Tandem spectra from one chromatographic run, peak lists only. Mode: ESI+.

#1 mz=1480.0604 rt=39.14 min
904.7511 <12>, 773.6279 <12>, 760.6475 <68>, 759.6397 <100>, 758.7529 <56>, 748.5506 <10>, 747.6464 <9>, 746.5510 <19>, 735.6623 <18>, 734.5804 <24>, 733.5856 <11>, 722.7032 <38>, 721.5758 <96>, 720.5638 <62>

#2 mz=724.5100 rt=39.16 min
706.5212 <35>, 668.3826 <12>, 583.5133 <6>, 366.2363 <56>, 365.2441 <100>, 364.2531 <70>, 361.2380 <23>, 360.2501 <31>, 359.2393 <17>

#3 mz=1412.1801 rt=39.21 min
890.6687 <40>, 889.7220 <58>, 888.6631 <16>, 721.7084 <4>, 720.7097 <4>, 707.6042 <53>, 706.6033 <100>, 705.6090 <45>

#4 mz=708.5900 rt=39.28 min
690.6157 <8>, 187.0118 <4>, 186.0092 <32>, 184.9983 <44>, 184.0228 <100>

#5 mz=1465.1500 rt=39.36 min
943.6617 <69>, 942.6720 <68>, 941.7003 <32>, 773.5997 <12>, 772.6083 <7>, 760.6110 <57>, 759.6101 <100>, 758.6042 <62>, 733.5671 <22>, 732.5752 <21>, 720.6013 <5>, 707.6123 <40>, 706.6060 <64>, 705.6137 <35>

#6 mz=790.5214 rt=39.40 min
650.2582 <5>, 649.5401 <100>, 605.5932 <21>, 184.0238 <16>

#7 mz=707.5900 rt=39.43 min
689.6224 <7>, 186.0424 <10>, 185.0341 <30>, 184.0249 <100>

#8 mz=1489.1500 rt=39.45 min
967.6826 <96>, 966.7089 <12>, 798.6343 <10>, 785.3001 <4>, 784.6035 <100>, 783.5964 <10>, 782.7166 <6>, 719.6095 <3>, 707.5896 <4>, 706.6747 <7>, 705.6086 <52>

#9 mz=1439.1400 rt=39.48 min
1380.2263 <4>, 917.6610 <61>, 916.6737 <67>, 915.6511 <28>, 748.6555 <5>, 747.6893 <15>, 746.6687 <6>, 734.6156 <47>, 733.5958 <100>, 732.5946 <69>, 720.6124 <5>, 707.6136 <50>, 706.6135 <80>, 705.6320 <26>

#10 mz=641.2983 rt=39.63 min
624.2791 <100>, 623.4289 <11>, 585.4158 <7>, 584.3765 <3>, 340.0098 <21>, 267.2372 <64>, 249.2005 <4>

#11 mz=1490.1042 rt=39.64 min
1432.1178 <13>, 969.8132 <17>, 968.7374 <24>, 786.6224 <15>, 785.6051 <37>, 784.6438 <24>, 773.6945 <13>, 759.6356 <100>, 758.6202 <100>, 747.7051 <12>, 733.5861 <85>, 732.5981 <93>, 707.6094 <13>, 706.6296 <21>

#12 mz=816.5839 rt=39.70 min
675.5692 <21>, 631.6042 <26>, 550.3361 <16>, 506.4128 <3>, 184.0196 <100>

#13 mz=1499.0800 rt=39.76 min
965.8508 <35>, 793.6653 <75>, 792.6796 <53>, 791.7776 <27>, 782.6286 <56>, 767.6478 <74>, 766.6790 <100>, 740.5834 <37>, 733.7520 <32>, 732.6658 <39>, 708.7496 <33>, 705.7966 <38>, 691.6699 <37>, 690.5599 <49>

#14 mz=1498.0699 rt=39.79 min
976.7056 <25>, 975.8226 <27>, 808.6130 <43>, 793.7519 <51>, 792.7852 <100>, 791.6708 <83>, 790.6776 <31>, 784.6997 <30>, 766.6498 <97>, 758.7194 <43>, 740.6314 <52>, 732.6064 <76>, 707.6833 <44>, 706.6357 <50>

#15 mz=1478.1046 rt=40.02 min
1419.0884 <7>, 941.7144 <6>, 903.6909 <5>, 772.6570 <14>, 760.6446 <6>, 758.6146 <100>, 746.5992 <45>, 734.6418 <12>, 732.5980 <37>, 720.6059 <88>

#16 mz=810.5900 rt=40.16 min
528.2791 <3>, 186.0061 <4>, 185.0184 <16>, 184.0145 <100>

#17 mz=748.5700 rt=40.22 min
730.5767 <19>, 607.5754 <4>, 390.2930 <100>, 388.2989 <17>, 385.2721 <4>, 364.2706 <11>, 361.3127 <5>, 359.2637 <30>, 186.0450 <10>, 185.0340 <32>, 184.0312 <94>

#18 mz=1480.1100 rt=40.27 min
790.5873 <77>, 760.6023 <73>, 759.5895 <100>, 758.5699 <54>, 748.6652 <62>, 747.6191 <90>, 746.6158 <64>, 734.5873 <56>, 733.5999 <92>, 732.5732 <59>, 722.5779 <43>, 721.6053 <88>, 720.5688 <52>, 690.5466 <51>

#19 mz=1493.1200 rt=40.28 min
1434.1149 <6>, 930.7806 <6>, 929.6434 <6>, 773.6311 <4>, 772.7349 <4>, 761.6564 <19>, 760.6253 <19>, 759.5870 <5>, 747.6345 <94>, 746.6163 <100>, 734.6683 <6>, 733.6907 <6>, 732.6254 <4>, 721.6604 <3>

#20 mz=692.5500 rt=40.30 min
636.4653 <31>, 635.4594 <3>, 551.5283 <5>, 233.1308 <4>, 186.0077 <10>, 185.0235 <23>, 184.0289 <100>

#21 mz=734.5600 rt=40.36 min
186.0068 <11>, 184.9998 <28>, 184.0053 <100>

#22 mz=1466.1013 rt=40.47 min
1407.0867 <7>, 929.6757 <6>, 903.7687 <4>, 760.7064 <16>, 759.6831 <5>, 747.3950 <4>, 746.5854 <100>, 734.5796 <22>, 733.6072 <6>, 732.6307 <6>, 720.5758 <96>, 707.6145 <3>, 706.5988 <4>

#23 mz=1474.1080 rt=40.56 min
1415.2216 <8>, 967.7756 <7>, 941.7356 <3>, 873.6196 <4>, 798.6558 <14>, 784.6304 <100>, 783.7849 <5>, 772.6560 <4>, 758.6303 <37>, 716.5880 <31>, 704.6522 <11>, 692.6969 <4>, 691.5607 <3>, 690.5732 <73>

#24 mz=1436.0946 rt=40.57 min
1377.1018 <7>, 929.6627 <8>, 873.6958 <5>, 760.6457 <17>, 746.6304 <100>, 720.5897 <13>, 716.6653 <13>, 704.5933 <14>, 690.5676 <94>

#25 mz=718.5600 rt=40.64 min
577.5494 <17>, 186.0121 <3>, 184.9775 <10>, 184.0136 <100>

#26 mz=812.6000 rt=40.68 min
812.6073 <5>, 769.4972 <3>, 753.5145 <16>, 725.5334 <4>, 671.6462 <5>, 627.5698 <44>, 186.0148 <7>, 184.9837 <21>, 184.0222 <100>

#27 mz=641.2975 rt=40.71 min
624.1994 <100>, 585.4440 <36>, 339.9796 <17>, 267.2305 <59>

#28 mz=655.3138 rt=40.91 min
638.2584 <100>, 599.4208 <5>, 509.5452 <4>, 339.9891 <18>, 281.2438 <64>, 263.2368 <6>

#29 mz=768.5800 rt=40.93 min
709.4850 <53>, 627.5398 <32>, 626.5981 <4>, 585.4772 <10>, 528.3267 <4>, 527.3503 <7>, 526.3259 <3>, 185.9941 <6>, 184.9869 <20>, 184.0049 <100>

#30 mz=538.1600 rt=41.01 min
521.1445 <100>, 520.0653 <16>, 505.1343 <36>, 504.1926 <5>, 283.0242 <11>, 282.0339 <6>, 281.0348 <9>

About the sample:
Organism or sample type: Homo sapiens
Instrument: LTQ Orbitrap Velos
Preparation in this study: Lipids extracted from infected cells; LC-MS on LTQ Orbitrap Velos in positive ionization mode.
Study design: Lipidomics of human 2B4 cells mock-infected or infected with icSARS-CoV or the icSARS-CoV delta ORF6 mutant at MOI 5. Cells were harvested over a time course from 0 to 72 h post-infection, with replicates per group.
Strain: 2B4
Method: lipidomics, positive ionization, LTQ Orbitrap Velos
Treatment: icSARS-CoV infection
Material: cells
Dose: MOI 5
Time: 12 h post-infection
Data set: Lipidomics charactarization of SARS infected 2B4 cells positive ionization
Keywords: proteomics
